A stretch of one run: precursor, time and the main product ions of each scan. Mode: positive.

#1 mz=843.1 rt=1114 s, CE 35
# mz	Int.
413.3	100
434.7	21
465.0	45
471.8	18
500.8	62
537.0	20
675.4	31
760.4	49
810.7	15

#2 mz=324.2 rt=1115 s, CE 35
# mz	Int.
268.2	100

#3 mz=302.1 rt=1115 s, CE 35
# mz	Int.
136.0	100
182.1	5
185.0	6
266.2	5
284.0	11

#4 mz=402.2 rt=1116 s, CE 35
# mz	Int.
270.1	13
385.4	100

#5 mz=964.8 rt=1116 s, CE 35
# mz	Int.
776.0	94
777.0	33
807.7	94
873.5	11
883.2	53
883.9	100
915.6	57

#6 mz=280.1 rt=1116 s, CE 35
# mz	Int.
234.0	5
262.1	100
263.2	4

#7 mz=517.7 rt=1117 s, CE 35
# mz	Int.
193.1	7
281.0	13
339.0	11
341.7	7
350.2	6
353.3	17
368.0	23
369.2	62
371.1	100
385.2	28
399.1	69
400.2	81
401.4	51
402.3	30
428.0	5
442.1	15
453.4	20
459.1	19
471.0	15
472.3	9
473.0	12
499.5	38
501.2	8

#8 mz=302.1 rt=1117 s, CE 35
# mz	Int.
136.0	100
182.1	8
255.9	10
284.1	12

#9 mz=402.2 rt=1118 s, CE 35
# mz	Int.
270.2	9
385.3	100

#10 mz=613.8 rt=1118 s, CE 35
# mz	Int.
256.1	71
440.3	66
446.5	62
447.2	54
447.9	86
466.9	100
556.0	62
575.4	97
577.3	66

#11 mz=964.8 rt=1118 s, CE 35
# mz	Int.
777.6	66
929.9	82
947.1	100

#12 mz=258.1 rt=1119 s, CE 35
# mz	Int.
195.1	100
212.0	59

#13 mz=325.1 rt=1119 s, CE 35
# mz	Int.
174.0	100
268.1	54
269.2	17
313.6	15

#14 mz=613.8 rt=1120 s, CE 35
# mz	Int.
297.3	26
337.1	36
375.1	39
381.3	67
422.2	22
437.0	14
439.2	32
462.3	43
464.2	43
468.4	39
483.1	88
495.2	47
522.2	30
523.8	79
525.2	14
550.0	22
577.8	100
584.8	29
596.4	41

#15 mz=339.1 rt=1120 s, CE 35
# mz	Int.
136.0	100
174.1	33
188.1	21
204.0	8
206.4	4
208.2	9
226.0	6
249.0	4
292.9	7
298.2	4
301.0	5
321.1	12
322.2	7

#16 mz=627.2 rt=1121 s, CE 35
# mz	Int.
325.0	100
475.2	8

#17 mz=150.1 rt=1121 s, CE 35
# mz	Int.
104.0	31
132.9	100

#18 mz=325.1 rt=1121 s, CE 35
# mz	Int.
173.9	100
268.1	13
269.1	5
313.7	9

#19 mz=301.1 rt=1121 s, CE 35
# mz	Int.
152.0	100

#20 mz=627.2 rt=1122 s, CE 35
# mz	Int.
324.9	100
326.1	55

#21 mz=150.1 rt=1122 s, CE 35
# mz	Int.
103.9	29
132.9	100

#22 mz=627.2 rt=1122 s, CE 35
# mz	Int.
325.0	100
475.2	5

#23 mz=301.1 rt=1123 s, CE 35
# mz	Int.
151.9	100

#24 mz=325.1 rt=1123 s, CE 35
# mz	Int.
174.0	100
268.2	26
269.2	6
313.7	5

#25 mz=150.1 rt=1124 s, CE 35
# mz	Int.
103.9	30
132.9	100

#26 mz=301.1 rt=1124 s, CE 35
# mz	Int.
152.0	100

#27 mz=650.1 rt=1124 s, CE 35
# mz	Int.
293.2	9
308.2	5
352.1	52
368.1	6
422.4	6
456.4	4
457.3	4
480.1	10
498.1	9
500.0	40
500.8	100
535.5	4
570.1	4
575.3	22
586.5	4
614.3	11
632.3	11

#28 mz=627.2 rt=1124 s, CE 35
# mz	Int.
325.1	100
475.3	8
478.3	7

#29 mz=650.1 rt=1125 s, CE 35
# mz	Int.
276.1	8
294.1	14
352.0	40
357.1	11
422.2	46
439.3	9
467.3	12
468.7	9
471.8	8
479.5	7
483.5	15
485.5	27
497.7	10
499.5	31
500.2	67
501.0	100
535.4	42
560.0	9
575.6	9
582.4	11
586.4	29
604.7	7
613.2	12
614.0	15
619.0	13
631.3	46
632.2	32
633.4	27

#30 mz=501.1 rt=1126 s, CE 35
# mz	Int.
282.3	5
351.9	100

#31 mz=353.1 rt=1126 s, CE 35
# mz	Int.
129.1	4
132.9	5
147.0	6
150.0	93
186.1	9
203.9	100
206.2	4
208.0	14
217.0	5
237.1	30
238.3	8
250.1	10
260.1	6
261.1	7
263.0	17
291.9	11
294.0	5
305.1	19
307.0	67
308.0	38
309.1	38
314.3	7
317.3	5
334.2	11
335.0	12
336.1	26

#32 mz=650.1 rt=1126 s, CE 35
# mz	Int.
212.2	18
276.1	45
277.2	31
351.4	20
370.1	12
416.2	13
419.6	18
422.2	29
433.5	55
458.2	14
467.7	29
485.5	39
500.1	16
502.1	13
519.8	13
535.4	100
536.4	18
561.1	27
570.4	21
581.4	16
584.5	14
586.3	19
587.4	12
614.4	14
617.3	21
632.6	42
633.6	60
642.0	16

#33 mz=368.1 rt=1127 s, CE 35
# mz	Int.
109.9	6
156.1	100
170.3	4
182.0	12
219.0	16
237.4	5
241.4	8
255.3	7
269.3	7
301.9	8
308.4	4
310.4	11
318.1	9
319.3	5
332.4	4
333.3	7
338.6	4
349.5	18
350.2	67
359.1	16
360.4	6

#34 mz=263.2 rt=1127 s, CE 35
# mz	Int.
86.1	8
131.0	4
132.1	76
173.1	6
175.1	4
181.1	8
201.1	5
217.2	5
219.3	23
245.0	100
246.0	8

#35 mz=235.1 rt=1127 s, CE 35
# mz	Int.
70.0	4
109.9	58
138.0	14
162.1	90
166.0	100
190.0	36
207.1	63
217.1	36
218.0	6

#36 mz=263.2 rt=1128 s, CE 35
# mz	Int.
129.1	5
132.0	5
134.0	5
147.0	7
149.1	5
150.0	8
167.9	4
173.0	27
175.3	8
181.1	5
203.0	5
219.2	47
226.9	16
245.1	100
246.3	14

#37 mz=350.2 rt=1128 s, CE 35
# mz	Int.
130.0	12
131.0	15
135.8	16
137.8	9
147.2	14
203.2	33
208.2	16
221.2	10
226.2	9
235.1	22
236.0	18
248.3	20
261.4	11
263.8	9
264.5	20
278.2	11
279.5	13
281.2	10
282.1	15
286.1	20
288.1	23
304.1	27
306.0	24
315.1	13
321.5	10
331.1	9
332.2	100
333.3	34

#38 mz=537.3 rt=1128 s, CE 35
# mz	Int.
228.2	7
251.1	5
252.1	12
253.2	4
270.2	44
336.2	10
377.3	11
383.2	8
405.3	100
423.4	10
502.2	9
519.3	38
520.4	37

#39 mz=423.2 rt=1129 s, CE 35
# mz	Int.
156.1	87
228.2	5
249.2	14
251.2	11
260.2	8
269.2	33
276.4	17
277.3	72
294.2	37
336.3	7
366.4	5
377.4	11
387.3	7
388.3	25
404.6	12
405.3	100

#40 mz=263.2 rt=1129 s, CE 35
# mz	Int.
130.9	5
137.1	6
147.0	5
166.1	11
173.0	42
181.1	9
191.0	4
215.4	5
217.2	7
219.1	39
220.9	4
234.4	6
245.2	100
246.5	32

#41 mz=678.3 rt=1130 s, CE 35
# mz	Int.
204.1	11
222.0	8
268.5	5
276.1	12
374.8	5
420.3	5
441.4	17
456.3	9
478.9	100
479.6	7
496.5	57
497.1	98
529.9	6
547.0	74
550.5	6
557.3	15
558.6	7
564.5	7
643.8	7
659.4	30
660.4	24
661.3	11

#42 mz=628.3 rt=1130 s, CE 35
# mz	Int.
204.2	4
370.1	5
436.1	11
445.0	5
446.9	15
477.1	9
478.9	26
481.4	7
497.1	100
499.3	5
576.5	4
609.5	8
610.5	8
611.5	8

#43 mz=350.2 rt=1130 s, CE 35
# mz	Int.
146.9	18
156.2	15
179.1	22
199.0	13
201.0	17
202.2	16
219.1	39
220.3	35
221.0	45
222.2	22
231.0	29
235.2	19
242.2	32
247.2	15
249.1	27
256.1	12
270.5	19
288.3	20
302.2	23
304.3	18
305.4	49
307.3	17
314.2	34
315.2	13
320.2	75
323.4	23
332.1	100
333.4	31

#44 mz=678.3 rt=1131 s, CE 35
# mz	Int.
204.0	15
276.0	12
431.0	4
445.4	5
479.0	100
496.5	36
497.1	77
547.2	25
557.5	7
569.7	4
606.0	5
642.3	6
659.3	15
660.5	8
661.6	6

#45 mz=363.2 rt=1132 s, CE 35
# mz	Int.
164.9	10
182.0	100

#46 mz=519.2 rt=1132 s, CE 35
# mz	Int.
226.0	6
244.2	6
298.2	18
316.1	22
411.2	8
418.3	6
429.2	54
447.2	64
501.2	100

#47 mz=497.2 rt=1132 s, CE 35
# mz	Int.
204.0	20
222.0	6
276.2	26
294.1	6
479.1	100

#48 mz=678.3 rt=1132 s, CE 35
# mz	Int.
204.1	13
275.8	9
329.1	6
395.3	6
478.9	100
496.8	99
497.7	5
547.1	31
614.8	8
622.0	7
641.1	5
641.8	17
659.3	7
660.4	10
661.3	4

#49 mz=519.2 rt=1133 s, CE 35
# mz	Int.
226.1	8
244.2	7
298.2	11
316.1	39
411.3	11
429.2	79
447.3	100
459.3	6
501.3	86

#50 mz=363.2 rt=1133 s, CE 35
# mz	Int.
132.0	11
165.0	9
182.0	100
316.2	10
317.2	5

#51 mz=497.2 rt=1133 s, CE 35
# mz	Int.
204.1	20
221.9	5
276.2	16
294.0	7
479.2	100

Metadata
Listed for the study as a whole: food metagenome, blank sample
Instrument: LTQ-FT (Thermo Fisher Scientific)
Sample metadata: food: Cheese (Parmesan); organism: food metagenome
Title: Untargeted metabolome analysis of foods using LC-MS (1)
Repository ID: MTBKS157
